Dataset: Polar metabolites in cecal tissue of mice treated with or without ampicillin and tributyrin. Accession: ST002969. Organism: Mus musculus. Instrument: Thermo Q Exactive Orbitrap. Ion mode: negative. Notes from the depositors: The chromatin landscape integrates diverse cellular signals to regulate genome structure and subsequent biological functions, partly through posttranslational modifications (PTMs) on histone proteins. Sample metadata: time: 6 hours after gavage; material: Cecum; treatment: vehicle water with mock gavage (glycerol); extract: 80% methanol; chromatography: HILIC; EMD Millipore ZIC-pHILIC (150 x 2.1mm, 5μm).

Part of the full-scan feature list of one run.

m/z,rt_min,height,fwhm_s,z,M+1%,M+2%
447.312,4.87,2.7e5,9,1,28,-
450.263,4.87,2.6e5,9,-,-,-
759.521,4.87,2.6e5,11,-,-,-
511.183,4.87,2.2e5,7,1,30,-
492.346,4.87,1.8e5,13,1,31,-
487.343,4.87,1.7e5,11,1,39,-
457.297,4.87,1.6e5,9,1,34,-
466.294,4.87,1.5e5,9,1,29,-
664.419,4.87,1.5e5,9,1,34,-
460.284,4.87,1.2e5,7,-,-,-
757.503,4.87,1.1e5,7,-,-,-
461.327,4.87,1.0e5,9,-,-,-
450.298,4.87,9.6e4,9,-,-,-
602.373,4.87,8.9e4,11,1,37,-
782.500,4.87,8.7e4,26,-,-,-
872.601,4.87,8.6e4,9,-,-,-
463.343,4.87,8.5e4,11,-,-,-
445.296,4.87,8.4e4,9,-,-,-
692.451,4.87,7.8e4,9,1,51,-
566.307,4.87,7.1e4,5,-,-,-
781.563,4.87,6.8e4,11,1,63,-
697.357,4.87,6.1e4,9,-,-,-
461.290,4.87,6.0e4,9,-,-,-
621.305,4.87,5.9e4,7,-,-,-
650.404,4.87,5.7e4,9,-,-,-
567.027,4.87,5.6e4,7,-,-,-
474.262,4.87,4.8e4,7,-,-,-
448.174,4.87,4.6e4,7,-,-,-
517.317,4.87,4.4e4,9,-,-,-
462.257,4.87,4.3e4,9,-,-,-
475.247,4.87,4.1e4,9,-,-,-
744.519,4.87,3.9e4,31,-,-,-
820.513,4.87,3.8e4,9,-,-,-
609.363,4.87,3.5e4,9,-,-,-
569.024,4.87,3.4e4,7,-,-,-
477.322,4.87,3.3e4,11,-,-,-
678.434,4.87,3.3e4,7,-,-,-
535.040,4.87,3.3e4,9,-,-,-
534.356,4.87,2.8e4,11,-,-,-
597.327,4.87,2.8e4,5,-,-,-
858.621,4.87,2.8e4,9,-,-,-
102.056,4.89,2.4e5,26,-,-,-
60.977,4.89,1.4e5,29,-,-,-
185.082,4.89,1.2e5,18,-,-,-
113.036,4.89,8.5e4,22,-,-,-
114.056,4.89,7.5e4,292,-,-,-
342.087,4.89,5.7e4,7,-,-,-
285.126,4.89,4.8e4,9,-,-,-
231.087,4.89,4.2e4,9,-,-,-
134.895,4.89,3.9e4,26,-,-,-
176.998,4.89,3.1e4,18,-,-,-
466.331,4.90,2.6e5,11,1,32,-
619.289,4.90,1.9e5,11,1,37,-
784.514,4.90,1.5e5,35,1,35,-
758.498,4.90,1.2e5,27,-,-,-
774.529,4.90,1.1e5,16,-,-,-
496.305,4.90,9.3e4,9,1,50,-
494.362,4.90,6.6e4,13,-,-,-
636.389,4.90,6.6e4,9,1,46,-
459.274,4.90,6.2e4,11,-,-,-
596.323,4.90,4.5e4,9,-,-,-
622.372,4.90,4.4e4,7,1,51,-
551.268,4.90,4.2e4,9,-,-,-
520.377,4.90,3.8e4,13,-,-,-
732.484,4.90,3.6e4,20,-,-,-
548.408,4.90,3.4e4,9,-,-,-
598.308,4.90,3.4e4,9,-,-,-
513.289,4.90,3.2e4,7,-,-,-
97.066,4.92,8.3e4,9,-,-,-
135.045,4.92,7.2e4,18,-,-,-
842.592,4.93,8.9e4,44,1,44,-
483.311,4.93,6.9e4,11,1,32,-
800.545,4.93,3.5e4,21,-,-,-
151.051,4.95,1.3e5,11,-,-,-
241.083,4.95,1.1e5,15,1,12,-
93.010,4.95,1.1e5,20,-,-,-
303.124,4.95,7.3e4,15,-,-,-
112.040,4.95,3.3e4,61,-,-,-
537.289,4.96,4.5e4,56,-,-,-
844.607,4.96,4.3e4,54,1,61,-
469.226,4.96,3.5e4,22,-,-,-
697.482,4.96,3.2e4,49,-,-,-
700.500,4.96,2.9e4,43,-,-,-
147.068,4.99,3.0e5,7,-,-,-
186.078,4.99,2.9e5,7,-,-,-
122.036,4.99,2.6e5,15,-,-,-
90.010,4.99,2.1e5,13,-,-,-
172.063,4.99,2.1e5,13,-,-,-
177.078,4.99,1.8e5,7,-,-,-
149.047,4.99,1.8e5,15,-,-,-
116.025,4.99,1.7e5,13,-,-,-
107.038,4.99,1.7e5,15,-,-,-
144.057,4.99,1.6e5,7,-,-,-
162.067,4.99,1.5e5,7,-,-,-
175.062,4.99,1.4e5,20,-,-,-
146.072,4.99,1.3e5,17,-,-,-
200.094,4.99,1.2e5,7,-,-,-
189.078,4.99,1.1e5,15,-,-,-
160.063,4.99,1.0e5,7,-,-,-
225.089,4.99,9.3e4,7,-,-,-
160.052,4.99,8.6e4,7,-,-,-
210.078,4.99,8.4e4,6,-,-,-
146.036,4.99,8.2e4,11,-,-,-
117.021,4.99,8.1e4,9,-,-,-
110.044,4.99,7.6e4,13,-,-,-
287.088,4.99,7.6e4,13,-,-,-
188.094,4.99,7.5e4,6,-,-,-
135.056,4.99,7.5e4,7,-,-,-
119.036,4.99,7.2e4,6,-,-,-
164.046,4.99,6.7e4,15,-,-,-
94.030,4.99,6.2e4,44,-,-,-
140.047,4.99,5.1e4,45,-,-,-
119.025,4.99,4.8e4,17,-,-,-
141.067,4.99,4.1e4,9,-,-,-
111.039,4.99,4.0e4,15,-,-,-
111.056,4.99,4.0e4,17,-,-,-
380.974,4.99,3.8e4,9,-,-,-
181.051,4.99,2.7e4,9,-,-,-
847.590,4.99,4.8e4,64,-,-,-
674.485,4.99,2.7e4,69,-,-,-
73.015,5.02,2.7e5,24,-,-,-
61.007,5.02,9.6e4,7,-,-,-
163.025,5.02,4.8e4,11,-,-,-
60.962,5.02,3.7e4,26,-,-,-
102.056,5.05,2.1e5,30,-,-,-
93.009,5.05,7.5e4,6,-,-,-
806.583,5.05,3.8e4,77,-,-,-
166.054,5.08,3.0e5,7,-,-,-
116.929,5.08,2.3e5,15,-,-,-
61.008,5.08,1.5e5,15,-,-,-
135.031,5.08,6.3e4,9,-,-,-
188.058,5.08,3.0e4,8,-,-,-
198.078,5.11,8.1e4,9,-,-,-
123.020,5.11,6.1e4,11,-,-,-
162.078,5.11,6.0e4,11,-,-,-
202.073,5.11,4.8e4,9,-,-,-
152.046,5.11,4.6e4,11,-,-,-
139.051,5.11,3.6e4,11,-,-,-
109.052,5.11,3.1e4,8,-,-,-
169.052,5.11,2.8e4,11,-,-,-
152.083,5.11,2.8e4,15,-,-,-
205.073,5.11,2.7e4,8,-,-,-
848.601,5.12,4.7e4,69,1,47,-
776.555,5.12,4.1e4,88,-,-,-
87.020,5.14,4.3e4,13,-,-,-
191.057,5.14,3.9e4,13,-,-,-
61.008,5.17,1.4e5,13,-,-,-
323.124,5.17,4.4e4,24,-,-,-
125.900,5.17,3.1e4,19,-,-,-
117.929,5.20,3.0e4,32,-,-,-
116.960,5.20,2.8e4,32,-,-,-
60.978,5.24,1.3e5,8,-,-,-
227.202,5.24,4.8e4,63,-,-,-
285.207,5.24,4.2e4,11,-,-,-
316.134,5.24,3.6e4,17,-,-,-
235.121,5.24,3.6e4,47,-,-,-
176.998,5.27,2.8e4,8,-,-,-
91.030,5.30,2.2e5,9,-,-,-
122.025,5.30,4.5e4,58,-,-,-
469.296,5.30,2.7e5,21,1,32,-
833.610,5.30,3.4e4,73,-,-,-
60.962,5.33,3.7e4,39,-,-,-
328.249,5.33,3.0e4,15,-,-,-
61.008,5.36,1.5e5,8,-,-,-
133.060,5.36,4.1e4,9,-,-,-
208.986,5.36,3.3e4,9,-,-,-
171.139,5.36,2.9e4,34,-,-,-
122.000,5.36,2.8e4,47,-,-,-
483.152,5.37,2.3e5,21,1,26,8
254.080,5.39,3.0e4,9,-,-,-
143.035,5.42,1.2e5,11,-,-,-
432.981,5.42,9.0e4,22,-,-,-
430.984,5.42,7.8e4,21,-,-,-
325.202,5.42,5.0e4,13,-,-,-
99.045,5.42,4.6e4,23,-,-,-
327.217,5.42,4.3e4,13,-,-,-
202.109,5.42,3.8e4,23,-,-,-
61.024,5.42,3.1e4,39,-,-,-
619.289,5.43,1.9e5,24,1,35,-
621.305,5.43,5.0e4,23,1,28,-
801.279,5.43,3.3e4,15,1,38,-
138.031,5.46,4.3e4,21,-,-,-
242.070,5.46,4.2e4,19,-,-,-
141.019,5.46,3.8e4,63,-,-,-
434.978,5.46,3.7e4,24,-,-,-
461.997,5.46,1.9e5,22,1,15,11
635.136,5.46,7.1e4,22,1,33,36
566.035,5.46,3.6e4,22,-,-,-
73.016,5.49,1.8e5,32,-,-,-
261.134,5.49,1.4e5,15,-,-,-
238.108,5.49,2.9e4,109,-,-,-
597.305,5.49,1.7e5,19,1,30,-
544.963,5.49,1.6e5,17,1,19,10
793.019,5.49,6.4e4,15,1,30,80
774.546,5.49,5.3e4,81,-,-,-
512.943,5.49,4.7e4,24,1,27,108
144.955,5.52,1.9e5,24,-,-,-
399.001,5.52,1.8e5,19,1,13,-
136.052,5.52,1.8e5,24,-,-,-
66.010,5.52,1.8e5,19,-,-,-
